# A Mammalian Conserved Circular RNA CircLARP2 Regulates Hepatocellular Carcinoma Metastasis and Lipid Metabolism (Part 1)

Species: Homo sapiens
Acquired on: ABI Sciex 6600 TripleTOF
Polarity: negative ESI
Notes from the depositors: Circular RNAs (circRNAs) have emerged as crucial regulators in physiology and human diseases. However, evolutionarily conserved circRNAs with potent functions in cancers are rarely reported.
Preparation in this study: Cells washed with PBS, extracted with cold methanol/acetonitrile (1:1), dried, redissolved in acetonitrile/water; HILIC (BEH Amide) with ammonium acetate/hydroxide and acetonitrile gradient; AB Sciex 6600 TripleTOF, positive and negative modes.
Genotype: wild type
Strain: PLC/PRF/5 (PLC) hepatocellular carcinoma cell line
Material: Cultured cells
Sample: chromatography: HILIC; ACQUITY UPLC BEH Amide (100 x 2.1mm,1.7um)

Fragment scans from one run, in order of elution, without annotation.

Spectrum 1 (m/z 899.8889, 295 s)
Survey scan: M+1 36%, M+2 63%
507.9768 / 100
409.9973 / 72
352.9453 / 70
214.0499 / 47
450.9106 / 35
312.0192 / 27
156.9915 / 26
605.9635 / 24
254.9679 / 19
354.9359 / 11
548.8943 / 9
703.9331 / 9
116.0695 / 6
452.9149 / 4

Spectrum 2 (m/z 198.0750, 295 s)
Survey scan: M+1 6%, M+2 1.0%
116.0756 / 100
59.0160 / 6

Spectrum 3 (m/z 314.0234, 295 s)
116.0711 / 100
59.0160 / 5
118.0764 / 4

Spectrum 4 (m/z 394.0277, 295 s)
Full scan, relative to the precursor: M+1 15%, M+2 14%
116.0726 / 100
198.0719 / 17
141.0200 / 10
59.0128 / 4

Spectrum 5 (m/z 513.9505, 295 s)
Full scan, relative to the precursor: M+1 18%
218.0194 / 100
220.0178 / 34
317.9970 / 15
198.0719 / 14
316.0006 / 12
116.0695 / 12
214.0520 / 7
219.0247 / 6

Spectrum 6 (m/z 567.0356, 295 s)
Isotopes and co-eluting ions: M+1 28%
271.1052 / 100
116.0726 / 97
214.0520 / 61
141.0200 / 46
218.0215 / 36
156.9898 / 26
216.0487 / 16
273.1009 / 16
437.0635 / 16
158.9873 / 6
272.1079 / 6
437.0430 / 6
475.0016 / 6

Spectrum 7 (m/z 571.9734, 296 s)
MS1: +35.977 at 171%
315.9981 / 100
218.0235 / 95
278.0412 / 14
180.0641 / 10

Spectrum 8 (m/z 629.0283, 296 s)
218.0215 / 100
316.0006 / 90
373.0595 / 56
335.0994 / 26
278.0459 / 14
180.0641 / 10
471.0227 / 7
413.9702 / 5
214.0458 / 4
219.0247 / 4

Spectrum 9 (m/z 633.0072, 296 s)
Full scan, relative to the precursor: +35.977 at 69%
141.0167 / 100
437.0489 / 81
156.9915 / 44
475.0108 / 43
218.0235 / 37
238.9976 / 23
373.0540 / 15
316.0081 / 14
59.0139 / 12
336.9668 / 12
240.9850 / 7
278.9229 / 7
142.9740 / 5
158.9855 / 5
254.9634 / 5
278.0435 / 5
335.0916 / 5
471.0349 / 5

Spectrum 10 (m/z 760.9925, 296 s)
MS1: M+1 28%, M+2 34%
214.0479 / 100
271.1029 / 55
156.9915 / 35
467.0666 / 24
369.0752 / 20
312.0192 / 18
409.9945 / 15
116.0726 / 10
474.9986 / 10
141.0183 / 8
238.9932 / 8
437.0400 / 8
158.9944 / 6
218.0215 / 6
565.0336 / 6

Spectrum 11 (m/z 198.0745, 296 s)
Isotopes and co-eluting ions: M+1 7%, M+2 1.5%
116.0712 / 100

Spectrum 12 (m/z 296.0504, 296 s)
116.0712 / 100
59.0172 / 6

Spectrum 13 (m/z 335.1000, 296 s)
180.0643 / 100
116.0727 / 57
218.0238 / 24
163.0384 / 23
119.0496 / 5
72.0134 / 5
93.0361 / 5

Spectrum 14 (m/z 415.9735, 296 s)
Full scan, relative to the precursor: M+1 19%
218.0217 / 100
220.0201 / 53
116.0712 / 36
198.0701 / 14
107.0480 / 4

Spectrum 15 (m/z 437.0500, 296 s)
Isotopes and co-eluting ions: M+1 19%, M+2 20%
218.0217 / 100
141.0202 / 42
59.0139 / 30
156.9882 / 5

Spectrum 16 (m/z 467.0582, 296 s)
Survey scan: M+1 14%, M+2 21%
116.0712 / 100
218.0279 / 14
271.1101 / 14
141.0152 / 7

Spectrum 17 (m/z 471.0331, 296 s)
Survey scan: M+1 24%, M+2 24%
218.0217 / 100
116.0727 / 28
271.1101 / 11

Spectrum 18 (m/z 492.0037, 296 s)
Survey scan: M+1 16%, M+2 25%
198.0741 / 100
116.0712 / 73
141.0185 / 30
214.0481 / 17
59.0172 / 12
218.0258 / 10
156.9935 / 6

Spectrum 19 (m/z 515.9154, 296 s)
124.0078 / 100
198.0741 / 47
141.0152 / 45
116.0742 / 18
221.9816 / 16
218.0217 / 11
156.9952 / 6
214.0461 / 6
220.0243 / 5

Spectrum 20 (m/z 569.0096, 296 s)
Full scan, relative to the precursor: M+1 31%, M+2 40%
218.0238 / 100
124.0094 / 14
315.9934 / 13
373.0545 / 10
198.0741 / 6
116.0667 / 4

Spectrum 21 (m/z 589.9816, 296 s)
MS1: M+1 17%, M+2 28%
198.0760 / 100
141.0168 / 34
214.0502 / 25
116.0712 / 25
156.9917 / 23
296.0537 / 8
59.0128 / 5
218.0238 / 4

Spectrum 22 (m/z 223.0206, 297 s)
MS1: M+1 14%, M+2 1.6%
59.0139 / 100

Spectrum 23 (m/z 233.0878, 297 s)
59.0161 / 100
147.0656 / 80
116.0803 / 40

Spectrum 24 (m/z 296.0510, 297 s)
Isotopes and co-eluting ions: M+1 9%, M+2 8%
116.0712 / 100
59.0128 / 10

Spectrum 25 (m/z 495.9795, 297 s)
300.0247 / 100
202.0450 / 99
218.0217 / 96
116.0697 / 56
198.0741 / 42
220.0201 / 20
141.0168 / 12
180.0662 / 9
214.0522 / 7
59.0139 / 5
141.0252 / 5
200.0904 / 5
299.1054 / 5
301.0283 / 5

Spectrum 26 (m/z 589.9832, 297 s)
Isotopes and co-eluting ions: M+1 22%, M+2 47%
198.0741 / 100
141.0218 / 32
214.0481 / 27
116.0712 / 27
156.9900 / 10
238.9957 / 9
296.0488 / 7
202.0430 / 5
300.0222 / 5
218.0196 / 4

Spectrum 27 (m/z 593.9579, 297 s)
300.0271 / 100
198.0741 / 30
218.0196 / 21
202.0510 / 14
315.9959 / 8
214.0481 / 5
116.0712 / 5
141.0135 / 5
397.9977 / 5

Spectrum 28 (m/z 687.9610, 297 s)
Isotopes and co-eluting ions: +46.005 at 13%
198.0780 / 100
394.0243 / 45
214.0481 / 44
141.0185 / 42
296.0537 / 37
156.9900 / 26
238.9935 / 24
336.9749 / 22
116.0727 / 20
300.0247 / 14
312.0294 / 8
218.0238 / 6
392.8816 / 5

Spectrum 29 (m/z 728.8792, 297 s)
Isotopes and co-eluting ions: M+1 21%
336.9698 / 100
141.0168 / 80
156.9900 / 59
238.9935 / 55
198.0741 / 23
434.9486 / 22
352.9431 / 15
254.9704 / 8
255.1297 / 6

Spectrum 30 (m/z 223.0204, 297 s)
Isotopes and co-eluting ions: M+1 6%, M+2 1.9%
59.0139 / 100
